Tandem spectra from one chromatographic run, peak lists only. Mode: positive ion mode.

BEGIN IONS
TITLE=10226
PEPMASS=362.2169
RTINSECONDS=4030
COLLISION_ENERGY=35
198.939 70
219.987 104
243.202 117
275.244 92
292.330 97
299.127 169
312.316 108
313.299 89
315.823 77
318.294 140
320.966 96
326.345 87
344.344 999
345.244 240
END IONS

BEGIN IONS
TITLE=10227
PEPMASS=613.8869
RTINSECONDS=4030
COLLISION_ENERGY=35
211.011 152
311.069 209
368.307 189
379.340 163
467.335 175
482.359 173
485.116 234
520.804 146
527.003 169
554.498 208
565.081 168
567.495 269
595.363 999
596.391 576
END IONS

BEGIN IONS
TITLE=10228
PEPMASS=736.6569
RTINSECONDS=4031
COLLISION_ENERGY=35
239.179 523
357.249 372
377.116 396
388.113 507
406.879 401
559.235 348
563.468 418
589.913 441
648.541 300
691.668 456
695.455 349
702.579 381
717.846 999
718.525 729
END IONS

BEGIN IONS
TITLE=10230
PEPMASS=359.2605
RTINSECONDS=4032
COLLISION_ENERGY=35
155.006 28
251.053 81
263.111 40
277.132 25
281.042 31
285.193 65
309.304 24
313.241 71
317.937 34
323.186 334
325.249 26
339.294 72
341.177 999
342.247 64
END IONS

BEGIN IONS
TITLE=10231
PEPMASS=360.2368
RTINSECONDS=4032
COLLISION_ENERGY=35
264.062 53
285.164 80
288.118 62
297.173 113
300.150 72
301.000 135
311.010 54
314.159 215
318.840 181
324.294 66
328.956 121
336.767 69
342.261 999
343.180 330
END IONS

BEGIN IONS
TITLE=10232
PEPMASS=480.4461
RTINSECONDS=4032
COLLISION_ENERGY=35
321.995 140
337.143 190
354.975 177
406.857 146
418.276 224
421.133 157
423.329 632
430.039 170
434.969 148
439.259 139
445.047 468
462.273 940
463.274 999
471.905 152
END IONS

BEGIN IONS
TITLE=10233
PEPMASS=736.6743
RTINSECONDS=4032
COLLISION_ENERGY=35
214.024 243
258.205 999
275.124 174
336.241 302
380.245 302
416.067 206
449.062 181
507.693 381
596.494 378
604.310 531
608.863 641
622.371 174
691.839 792
718.802 509
END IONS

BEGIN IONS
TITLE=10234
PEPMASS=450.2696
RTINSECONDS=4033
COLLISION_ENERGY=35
140.905 84
179.031 93
251.240 154
342.161 101
359.415 217
363.158 80
401.245 186
406.090 108
412.242 141
414.827 135
419.004 82
422.239 127
432.274 999
433.096 602
END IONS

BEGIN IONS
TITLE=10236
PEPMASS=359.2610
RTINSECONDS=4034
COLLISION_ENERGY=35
197.104 75
255.311 47
261.287 33
265.752 39
269.135 53
271.296 43
292.829 40
313.169 53
315.109 64
323.244 258
324.144 44
339.233 39
341.270 999
342.378 59
END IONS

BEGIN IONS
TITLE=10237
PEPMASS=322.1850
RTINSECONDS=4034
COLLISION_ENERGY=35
96.966 71
98.987 195
110.960 148
113.086 76
141.078 134
234.096 107
260.089 60
266.043 119
275.903 122
277.269 205
280.047 80
280.971 150
304.028 999
305.151 244
END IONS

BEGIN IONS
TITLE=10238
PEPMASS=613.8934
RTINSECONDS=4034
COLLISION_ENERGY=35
277.187 402
325.060 357
371.778 293
384.427 283
421.236 236
425.452 360
441.318 217
467.172 425
507.358 219
513.543 254
525.422 319
566.850 269
595.160 577
596.133 999
END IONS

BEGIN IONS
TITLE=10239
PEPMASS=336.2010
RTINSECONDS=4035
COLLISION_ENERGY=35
97.073 69
98.999 59
100.962 171
115.113 57
122.855 137
141.135 92
169.020 215
173.115 102
201.042 75
206.234 58
251.088 210
260.157 57
318.219 999
319.151 305
END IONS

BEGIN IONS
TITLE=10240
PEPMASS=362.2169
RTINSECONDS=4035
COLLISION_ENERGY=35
181.093 102
204.978 155
227.187 160
249.034 147
255.272 190
295.198 106
299.164 203
307.926 119
314.774 153
326.282 543
332.969 156
334.287 105
344.269 999
345.226 199
END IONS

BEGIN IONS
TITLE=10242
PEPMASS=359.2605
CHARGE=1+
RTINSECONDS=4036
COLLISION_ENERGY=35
135.102 32
213.077 22
226.863 27
243.011 19
257.134 19
265.232 46
270.063 17
295.342 66
298.088 24
313.035 32
318.012 21
323.247 150
341.176 999
342.210 37
END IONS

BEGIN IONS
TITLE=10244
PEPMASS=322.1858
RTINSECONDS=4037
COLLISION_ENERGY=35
111.044 179
115.069 97
136.957 60
165.161 89
193.061 87
238.769 62
276.281 97
280.062 60
281.020 170
286.126 194
291.047 83
301.769 127
304.198 999
305.248 110
END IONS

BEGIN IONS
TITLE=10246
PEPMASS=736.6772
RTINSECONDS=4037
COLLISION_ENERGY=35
311.258 184
378.289 423
403.834 516
407.440 228
490.231 314
521.419 716
556.566 810
561.522 245
593.789 999
604.807 366
636.075 213
672.782 309
685.173 177
718.322 370
END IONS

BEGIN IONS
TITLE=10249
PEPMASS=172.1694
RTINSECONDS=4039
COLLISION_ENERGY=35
59.947 38
87.976 82
89.023 509
89.976 196
99.080 91
102.092 68
110.073 50
115.992 767
126.042 93
127.997 186
130.917 999
148.969 48
154.095 610
155.004 525
END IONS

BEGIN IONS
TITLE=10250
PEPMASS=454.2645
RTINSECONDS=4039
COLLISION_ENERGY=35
236.144 125
275.213 113
282.224 104
312.152 111
316.069 146
323.035 111
363.886 193
394.340 195
402.883 125
407.808 173
419.033 230
423.248 152
436.337 999
437.325 244
END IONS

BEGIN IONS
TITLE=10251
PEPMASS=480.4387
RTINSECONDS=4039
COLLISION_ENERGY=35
281.290 431
334.152 201
335.402 170
342.187 149
356.078 217
419.468 157
422.476 159
428.166 201
438.141 184
444.874 368
461.496 272
462.224 999
463.297 562
470.976 274
END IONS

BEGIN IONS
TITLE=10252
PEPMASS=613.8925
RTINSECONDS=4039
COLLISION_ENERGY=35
270.324 607
327.730 416
353.142 681
367.178 568
383.450 511
465.125 663
466.546 424
497.068 517
507.848 999
525.542 813
529.472 420
595.091 757
595.723 845
596.502 772
END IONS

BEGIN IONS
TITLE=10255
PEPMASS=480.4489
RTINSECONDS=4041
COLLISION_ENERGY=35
181.026 197
203.257 473
255.072 245
282.296 411
325.387 216
350.323 224
411.757 458
427.889 318
435.237 364
440.339 179
449.377 272
462.009 999
462.669 737
463.346 786
END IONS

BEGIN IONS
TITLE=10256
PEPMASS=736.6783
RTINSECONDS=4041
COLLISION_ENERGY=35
349.142 322
379.219 483
387.058 163
452.730 747
471.314 390
615.300 421
676.419 516
689.933 999
692.163 207
709.545 446
718.077 760
725.204 518
END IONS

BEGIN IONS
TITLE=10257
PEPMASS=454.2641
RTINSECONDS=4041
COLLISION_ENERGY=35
139.024 171
179.083 93
207.100 110
234.096 112
241.302 103
268.768 124
273.019 92
353.433 89
390.947 135
402.894 163
408.229 381
418.030 112
436.215 999
437.245 246
END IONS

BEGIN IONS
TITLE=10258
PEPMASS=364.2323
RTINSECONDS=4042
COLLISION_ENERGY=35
169.102 82
194.223 95
232.086 69
271.234 91
282.894 197
286.953 99
292.176 113
306.275 116
308.129 91
320.256 88
322.297 91
328.831 67
336.126 164
346.133 999
END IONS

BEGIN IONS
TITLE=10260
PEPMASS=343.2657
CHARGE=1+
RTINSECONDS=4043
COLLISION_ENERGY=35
254.921 12
297.075 10
307.262 33
324.351 18
325.263 999
END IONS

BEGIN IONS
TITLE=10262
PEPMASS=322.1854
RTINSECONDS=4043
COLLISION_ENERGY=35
111.013 98
113.151 118
150.098 85
178.125 102
183.233 92
233.118 142
266.243 186
275.923 136
281.006 140
286.235 131
301.246 102
304.102 999
305.176 371
313.351 131
END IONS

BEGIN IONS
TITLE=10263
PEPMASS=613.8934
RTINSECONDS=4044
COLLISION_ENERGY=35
322.925 540
325.124 571
441.374 537
453.703 692
497.445 845
531.440 579
553.533 618
566.998 999
569.331 541
571.522 758
578.045 630
594.546 963
595.709 558
597.155 967
END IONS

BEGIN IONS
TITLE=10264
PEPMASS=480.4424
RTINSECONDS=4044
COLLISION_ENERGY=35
283.157 302
335.097 278
349.153 274
406.186 262
420.129 383
422.372 312
423.430 499
434.413 329
439.291 246
445.039 391
461.700 292
462.390 939
463.335 999
470.914 209
END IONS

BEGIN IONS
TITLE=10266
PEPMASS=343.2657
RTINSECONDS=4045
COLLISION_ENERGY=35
307.141 32
325.243 999
END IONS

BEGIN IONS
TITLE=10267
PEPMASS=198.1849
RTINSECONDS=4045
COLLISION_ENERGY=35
68.978 443
80.908 580
83.019 898
86.006 229
92.899 470
94.917 454
96.993 999
99.928 419
107.053 616
111.043 447
114.083 380
121.080 759
128.086 265
180.130 255
END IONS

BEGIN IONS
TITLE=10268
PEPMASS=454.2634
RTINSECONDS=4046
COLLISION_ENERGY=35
248.141 580
252.071 297
341.128 297
366.362 325
394.260 703
402.940 865
408.238 472
412.380 355
413.211 378
426.288 415
432.488 465
435.691 757
436.446 999
437.062 802
END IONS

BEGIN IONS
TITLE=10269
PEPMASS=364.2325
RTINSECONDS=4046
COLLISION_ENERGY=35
125.147 54
155.093 121
165.051 105
176.026 99
228.121 138
242.243 55
265.016 219
306.090 85
308.318 104
318.362 61
322.309 95
334.404 80
346.051 999
347.336 290
END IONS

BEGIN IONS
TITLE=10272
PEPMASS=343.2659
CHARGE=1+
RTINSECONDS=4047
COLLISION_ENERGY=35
109.084 11
307.254 43
325.235 999
END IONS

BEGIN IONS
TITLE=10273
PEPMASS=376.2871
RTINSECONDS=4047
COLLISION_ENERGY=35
113.052 249
122.939 126
183.044 131
269.003 104
289.059 92
303.050 89
313.034 187
319.111 273
332.220 117
335.032 380
340.815 797
358.123 678
359.103 999
367.168 165
END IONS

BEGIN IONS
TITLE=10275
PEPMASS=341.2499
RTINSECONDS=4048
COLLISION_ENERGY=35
109.060 23
121.097 37
135.032 22
149.043 27
183.065 16
209.095 16
217.138 21
230.999 23
245.300 22
247.218 45
283.210 16
299.233 20
305.275 62
323.219 999
END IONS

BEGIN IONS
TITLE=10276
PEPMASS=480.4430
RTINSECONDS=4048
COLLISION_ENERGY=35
260.151 101
293.368 101
319.013 127
337.213 80
360.234 199
389.918 117
393.383 120
420.500 134
421.313 150
429.052 96
438.422 143
444.228 82
462.196 999
463.011 239
END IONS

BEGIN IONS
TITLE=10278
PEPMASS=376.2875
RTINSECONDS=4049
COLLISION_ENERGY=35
125.020 126
169.062 81
204.998 92
243.025 66
253.008 128
292.682 106
327.014 121
330.893 268
339.908 78
341.200 209
344.725 69
352.400 80
358.225 999
359.202 912
END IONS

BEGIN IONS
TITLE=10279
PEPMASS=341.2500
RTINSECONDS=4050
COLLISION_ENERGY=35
109.038 32
121.065 22
123.004 15
135.121 37
149.034 24
203.112 18
208.964 20
217.127 17
245.259 18
247.262 37
283.308 25
299.098 18
305.312 38
323.226 999
END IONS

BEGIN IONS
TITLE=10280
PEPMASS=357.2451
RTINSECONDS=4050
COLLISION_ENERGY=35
168.902 12
170.893 12
241.117 19
255.213 14
263.242 16
268.994 20
271.335 15
283.063 24
296.992 17
310.991 27
321.217 66
339.212 999
END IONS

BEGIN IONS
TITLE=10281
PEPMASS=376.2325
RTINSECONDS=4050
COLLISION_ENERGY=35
193.175 124
238.296 86
289.063 88
295.119 119
312.194 75
313.150 206
317.126 75
327.094 110
334.916 305
344.782 317
357.093 117
358.171 999
359.160 631
367.743 225
END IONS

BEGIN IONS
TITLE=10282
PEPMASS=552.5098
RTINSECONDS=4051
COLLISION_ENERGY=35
185.088 108
233.276 133
235.055 177
247.229 118
281.219 166
408.405 120
416.973 115
454.187 125
465.235 156
493.404 147
506.096 146
517.233 315
534.794 999
544.006 259
END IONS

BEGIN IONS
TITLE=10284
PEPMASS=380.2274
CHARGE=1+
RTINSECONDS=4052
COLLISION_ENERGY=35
195.075 76
205.253 92
251.208 79
292.140 60
300.328 72
320.126 118
322.285 152
334.030 97
336.073 169
344.265 200
348.947 70
353.337 122
362.247 999
363.168 151
END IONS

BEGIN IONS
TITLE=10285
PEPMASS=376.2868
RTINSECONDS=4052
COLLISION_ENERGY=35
138.835 82
289.149 107
303.189 138
319.216 101
320.160 92
327.382 120
330.349 190
334.666 138
339.200 83
340.240 192
341.158 754
348.810 169
358.155 999
359.008 938
END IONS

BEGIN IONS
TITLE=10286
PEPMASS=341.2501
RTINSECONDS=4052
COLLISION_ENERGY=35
109.022 16
121.086 37
134.944 44
147.036 23
149.076 17
157.057 15
168.921 13
174.990 16
209.197 19
217.093 16
231.204 13
305.173 30
323.267 999
325.127 15
END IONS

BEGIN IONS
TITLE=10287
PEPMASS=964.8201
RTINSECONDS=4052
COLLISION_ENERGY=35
451.201 572
776.298 999
END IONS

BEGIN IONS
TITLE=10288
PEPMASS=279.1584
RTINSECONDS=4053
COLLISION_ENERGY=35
123.052 113
149.016 293
191.043 160
192.988 696
200.972 226
205.017 999
207.085 118
221.061 808
233.229 227
234.988 942
243.301 141
253.000 372
261.146 882
262.907 465
END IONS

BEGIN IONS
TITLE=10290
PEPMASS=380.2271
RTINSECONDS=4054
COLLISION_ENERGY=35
137.008 52
141.074 55
169.210 87
231.113 59
251.990 56
252.968 56
275.989 65
295.944 75
320.336 58
338.281 110
344.068 55
357.231 45
362.228 999
363.099 187
END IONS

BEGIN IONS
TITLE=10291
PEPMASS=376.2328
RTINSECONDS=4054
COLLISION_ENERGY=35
136.042 148
284.274 149
309.077 301
313.319 466
317.214 306
318.655 321
326.881 425
334.776 214
340.868 269
341.662 372
344.822 281
356.149 374
358.414 999
359.241 532
END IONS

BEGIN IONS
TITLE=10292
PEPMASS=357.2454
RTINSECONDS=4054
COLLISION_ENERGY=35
136.977 27
146.940 12
161.155 14
175.032 23
222.970 11
225.173 37
245.207 28
294.195 14
297.242 11
316.047 19
321.220 113
325.175 16
339.193 999
340.193 11
END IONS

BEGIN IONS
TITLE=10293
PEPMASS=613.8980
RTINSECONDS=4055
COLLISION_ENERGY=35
251.184 433
283.040 464
284.227 463
309.299 698
467.285 937
483.351 999
485.451 677
523.396 620
553.180 670
554.872 831
578.961 578
580.322 924
595.517 987
596.382 387
END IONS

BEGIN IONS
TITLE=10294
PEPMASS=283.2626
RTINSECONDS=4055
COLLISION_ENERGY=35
95.030 209
108.959 97
122.985 126
133.111 59
135.133 156
137.007 75
139.135 47
149.060 97
163.031 56
182.851 53
225.115 53
247.229 403
265.106 999
267.027 139
END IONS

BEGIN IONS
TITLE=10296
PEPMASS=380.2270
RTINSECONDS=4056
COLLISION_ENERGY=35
178.047 106
184.067 56
193.096 48
253.241 78
306.024 94
318.818 53
319.920 116
324.279 65
334.093 110
335.905 54
339.086 146
351.189 80
362.172 999
363.012 201
END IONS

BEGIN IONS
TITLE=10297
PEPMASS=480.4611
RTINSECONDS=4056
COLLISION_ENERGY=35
139.032 130
192.796 143
332.265 121
336.284 164
380.249 225
392.906 150
398.326 165
407.310 192
410.125 128
422.068 478
434.056 186
444.838 282
462.279 999
463.291 734
END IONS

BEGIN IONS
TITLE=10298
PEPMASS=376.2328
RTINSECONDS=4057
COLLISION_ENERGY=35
127.073 114
154.878 146
223.198 108
228.884 156
240.103 111
241.200 153
246.199 134
254.711 147
313.155 135
331.208 326
334.862 143
341.235 256
358.203 939
359.118 999
END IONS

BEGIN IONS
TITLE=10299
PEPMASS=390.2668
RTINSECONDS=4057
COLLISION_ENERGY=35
175.122 100
296.123 174
316.033 69
323.381 63
327.032 138
328.389 157
341.300 999
345.206 69
348.990 135
355.008 277
358.990 120
372.329 934
373.175 396
382.336 109
END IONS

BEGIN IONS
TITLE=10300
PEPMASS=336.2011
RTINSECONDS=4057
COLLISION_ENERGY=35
100.978 100
109.060 101
114.979 124
121.051 81
123.059 168
168.991 168
182.871 92
248.133 87
251.042 126
258.080 56
272.862 69
276.917 58
318.125 999
318.862 591
END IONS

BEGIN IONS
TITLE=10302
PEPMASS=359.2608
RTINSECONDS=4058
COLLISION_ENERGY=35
197.244 24
213.165 29
255.138 22
257.151 23
259.141 31
264.263 28
285.190 48
313.135 77
315.253 25
316.306 40
323.254 248
324.267 20
341.119 999
341.992 23
END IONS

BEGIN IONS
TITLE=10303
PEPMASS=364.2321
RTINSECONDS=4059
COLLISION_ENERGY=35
123.050 179
241.979 117
255.174 114
280.052 117
286.344 70
299.053 178
305.303 147
318.366 82
321.369 116
346.199 999
346.971 166
350.326 161
352.667 113
355.206 190
END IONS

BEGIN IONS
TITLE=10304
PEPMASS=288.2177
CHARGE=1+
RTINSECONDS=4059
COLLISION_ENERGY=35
123.070 159
176.996 203
211.078 79
212.183 81
213.043 125
224.978 199
226.020 74
228.166 75
239.244 74
242.283 113
247.070 150
260.273 103
270.212 793
270.943 999
END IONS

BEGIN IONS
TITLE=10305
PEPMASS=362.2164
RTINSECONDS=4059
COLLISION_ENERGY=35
129.008 153
138.849 186
245.148 246
250.094 202
255.182 203
260.280 128
263.040 126
285.112 143
309.155 378
312.344 163
317.877 161
327.332 171
344.108 999
345.053 978
END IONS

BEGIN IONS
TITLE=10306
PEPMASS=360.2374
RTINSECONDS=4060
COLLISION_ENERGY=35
133.856 404
149.982 388
163.125 308
226.994 378
237.175 329
252.318 347
261.281 372
281.095 287
283.098 340
299.696 773
314.281 999
328.966 595
330.890 397
340.239 351
END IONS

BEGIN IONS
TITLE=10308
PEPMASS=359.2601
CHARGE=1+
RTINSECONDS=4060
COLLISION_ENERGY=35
121.048 20
123.899 19
159.061 22
251.266 41
275.285 20
283.146 19
284.990 23
301.037 18
310.059 21
313.106 67
316.252 20
323.289 181
341.292 999
342.196 44
END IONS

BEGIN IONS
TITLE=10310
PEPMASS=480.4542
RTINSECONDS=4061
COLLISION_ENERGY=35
227.018 179
255.176 155
305.078 190
307.689 170
361.654 364
392.345 159
393.226 137
407.156 211
420.318 220
423.254 282
444.334 561
445.462 213
462.375 999
463.181 489
END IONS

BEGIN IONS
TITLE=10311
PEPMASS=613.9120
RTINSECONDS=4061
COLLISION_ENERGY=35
237.108 301
250.930 346
359.310 341
367.399 317
447.065 547
450.838 999
481.986 275
509.117 324
554.103 314
556.227 301
594.984 728
596.755 324
597.695 478
605.754 263
END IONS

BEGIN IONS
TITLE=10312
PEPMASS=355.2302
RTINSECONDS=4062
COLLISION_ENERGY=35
176.957 15
215.202 16
253.227 17
255.235 32
260.953 24
267.107 42
295.178 16
309.317 12
313.841 154
319.221 22
324.969 14
327.353 22
337.224 999
338.322 65
END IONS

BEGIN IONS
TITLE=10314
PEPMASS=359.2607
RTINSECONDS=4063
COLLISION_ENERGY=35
123.008 48
127.114 49
160.804 31
191.157 28
269.186 28
276.780 30
313.252 91
314.903 124
317.322 35
323.225 142
328.146 52
328.975 42
341.161 999
342.275 32
END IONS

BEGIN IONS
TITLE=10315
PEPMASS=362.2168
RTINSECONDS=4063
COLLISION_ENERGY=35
123.047 121
141.018 150
175.878 218
249.133 170
253.218 134
302.195 120
303.303 142
313.323 317
319.108 175
327.087 160
330.787 130
334.329 423
344.384 999
345.309 268
END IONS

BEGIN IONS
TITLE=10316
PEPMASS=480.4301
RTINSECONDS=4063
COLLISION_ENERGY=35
233.185 206
239.145 167
253.114 135
261.228 155
323.989 169
325.297 151
377.198 270
419.337 200
435.971 161
439.345 310
444.738 296
449.488 148
462.174 999
463.185 461
END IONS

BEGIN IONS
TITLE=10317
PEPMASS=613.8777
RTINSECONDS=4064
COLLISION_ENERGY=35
282.271 211
354.136 217
369.366 289
397.458 302
463.028 212
467.196 211
483.434 561
495.469 185
539.009 199
553.252 249
555.377 372
595.408 344
596.357 999
597.157 225
END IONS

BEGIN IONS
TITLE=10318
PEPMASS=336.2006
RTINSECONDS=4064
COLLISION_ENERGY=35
98.879 86
113.009 113
115.064 205
169.122 149
200.917 118
218.117 77
233.249 98
261.082 230
278.210 121
300.318 160
301.091 158
317.662 88
318.286 999
318.958 460
END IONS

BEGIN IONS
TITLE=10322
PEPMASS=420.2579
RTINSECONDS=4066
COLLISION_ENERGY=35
178.982 137
221.203 131
242.899 134
271.023 170
274.271 182
284.903 199
300.673 181
357.144 482
375.394 188
379.061 241
384.389 616
385.331 295
402.290 828
402.977 999
END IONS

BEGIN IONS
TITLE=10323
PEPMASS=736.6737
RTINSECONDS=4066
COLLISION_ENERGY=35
293.329 383
297.049 468
336.387 310
413.207 926
523.401 451
548.586 407
592.452 463
638.128 853
663.366 558
690.530 464
702.340 851
718.065 999
719.573 818
721.105 265
END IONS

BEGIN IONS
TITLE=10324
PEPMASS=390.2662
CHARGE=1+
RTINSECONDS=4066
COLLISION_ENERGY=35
169.220 53
183.063 91
285.081 53
309.039 81
312.893 107
322.800 96
327.250 93
328.329 322
341.137 999
344.364 212
354.758 280
359.289 214
372.301 475
373.269 505
END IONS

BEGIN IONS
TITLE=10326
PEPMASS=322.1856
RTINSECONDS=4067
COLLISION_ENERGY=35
94.940 96
98.977 100
107.088 134
111.133 179
138.881 102
141.136 172
260.283 90
262.171 140
265.776 173
280.063 270
294.327 103
298.690 134
304.067 999
305.081 231
END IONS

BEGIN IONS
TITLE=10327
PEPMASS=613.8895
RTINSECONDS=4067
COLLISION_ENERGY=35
235.115 231
253.119 410
260.987 207
295.197 265
367.425 225
369.213 276
381.222 926
425.163 196
481.448 503
525.477 549
539.484 999
595.451 925
596.576 469
598.541 191
END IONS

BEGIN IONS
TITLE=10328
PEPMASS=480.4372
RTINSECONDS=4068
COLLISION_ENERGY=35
165.197 157
325.238 119
379.204 251
380.406 139
406.362 112
421.228 325
422.811 479
431.060 198
433.431 112
444.715 128
448.487 129
462.267 999
463.340 677
471.107 243
END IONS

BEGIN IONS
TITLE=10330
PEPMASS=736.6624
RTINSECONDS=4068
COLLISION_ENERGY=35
373.180 340
398.371 322
400.415 238
503.111 340
511.267 956
534.381 497
538.627 459
612.461 339
642.001 933
661.099 414
682.372 238
690.143 239
718.086 999
718.938 457
END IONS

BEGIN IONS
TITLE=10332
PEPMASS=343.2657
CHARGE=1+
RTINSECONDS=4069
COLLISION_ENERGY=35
247.258 10
255.072 11
269.068 12
307.377 27
325.190 999
END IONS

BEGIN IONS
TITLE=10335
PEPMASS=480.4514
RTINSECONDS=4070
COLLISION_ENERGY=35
160.858 150
214.998 146
267.093 203
329.372 176
351.428 157
392.476 209
409.086 166
434.469 325
439.162 376
444.499 407
445.120 465
460.505 218
462.255 999
463.294 364
END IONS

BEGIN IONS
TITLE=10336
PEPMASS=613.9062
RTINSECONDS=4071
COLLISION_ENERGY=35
225.158 122
267.060 134
279.112 312
335.203 136
355.196 237
367.237 118
393.198 140
407.473 168
413.140 118
513.237 125
539.621 250
553.571 116
595.472 999
596.480 190
END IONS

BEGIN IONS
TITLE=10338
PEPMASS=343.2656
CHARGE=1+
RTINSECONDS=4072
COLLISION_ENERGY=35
145.023 20
247.221 12
307.299 30
325.210 999
END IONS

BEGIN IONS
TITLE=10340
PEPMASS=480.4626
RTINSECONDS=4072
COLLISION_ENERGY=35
136.932 220
285.094 321
321.159 228
337.221 261
338.314 213
420.126 511
421.119 214
434.405 156
436.767 164
438.021 198
444.704 349
445.356 159
462.244 968
463.301 999
END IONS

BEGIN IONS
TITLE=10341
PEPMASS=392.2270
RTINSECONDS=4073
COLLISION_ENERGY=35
148.995 999
150.078 440
155.071 95
157.135 97
166.942 315
167.976 312
257.270 76
278.991 457
279.985 394
315.038 86
359.300 72
360.743 135
374.335 374
389.987 72
END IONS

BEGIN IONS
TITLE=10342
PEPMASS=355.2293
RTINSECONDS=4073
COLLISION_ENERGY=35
109.037 17
145.008 28
157.198 15
170.960 15
185.239 22
186.216 19
251.063 17
267.102 32
295.332 31
297.206 15
309.109 55
313.783 194
327.295 20
337.334 999
END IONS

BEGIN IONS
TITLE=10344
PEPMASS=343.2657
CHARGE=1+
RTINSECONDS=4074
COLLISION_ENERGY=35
123.096 10
184.893 11
247.133 13
307.279 30
325.263 999
END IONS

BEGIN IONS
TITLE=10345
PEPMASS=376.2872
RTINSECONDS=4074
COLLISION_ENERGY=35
112.939 138
138.123 75
139.073 128
165.182 83
193.138 90
227.169 88
305.359 97
310.062 114
326.291 82
330.292 256
334.381 582
341.095 919
358.263 671
359.180 999
END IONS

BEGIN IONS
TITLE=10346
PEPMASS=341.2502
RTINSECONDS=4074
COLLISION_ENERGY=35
109.020 20
121.003 23
134.991 30
149.040 26
156.973 13
160.937 23
209.139 14
216.975 19
245.195 18
247.212 52
295.260 22
299.223 15
305.245 22
323.186 999
END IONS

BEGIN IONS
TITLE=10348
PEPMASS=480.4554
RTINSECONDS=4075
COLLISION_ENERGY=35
222.937 121
237.152 310
256.293 127
282.268 165
350.148 134
376.112 156
421.374 153
423.071 238
431.222 294
444.730 443
450.331 235
462.420 854
463.275 999
471.012 204
END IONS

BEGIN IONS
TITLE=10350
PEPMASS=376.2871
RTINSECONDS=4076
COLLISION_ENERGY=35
107.101 73
113.058 350
191.093 79
225.066 124
226.157 68
243.202 73
309.051 109
316.348 87
332.012 65
340.948 479
344.703 212
355.991 68
358.230 464
359.130 999
END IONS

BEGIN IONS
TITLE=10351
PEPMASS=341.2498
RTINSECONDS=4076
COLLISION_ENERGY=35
121.013 22
123.127 22
135.102 40
146.873 28
149.048 24
172.996 13
247.269 48
267.215 14
283.119 18
299.191 21
305.174 48
322.736 43
323.365 999
325.181 17
END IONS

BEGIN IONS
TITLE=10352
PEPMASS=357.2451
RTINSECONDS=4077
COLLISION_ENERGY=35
148.909 14
169.076 12
213.014 19
245.207 47
251.211 10
263.244 17
269.229 15
296.972 19
321.226 106
339.230 999
340.133 15
END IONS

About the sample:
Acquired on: LTQ-FT (Thermo Fisher Scientific)
This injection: blank injection
Title: LC-MS analysis of parsley
Repository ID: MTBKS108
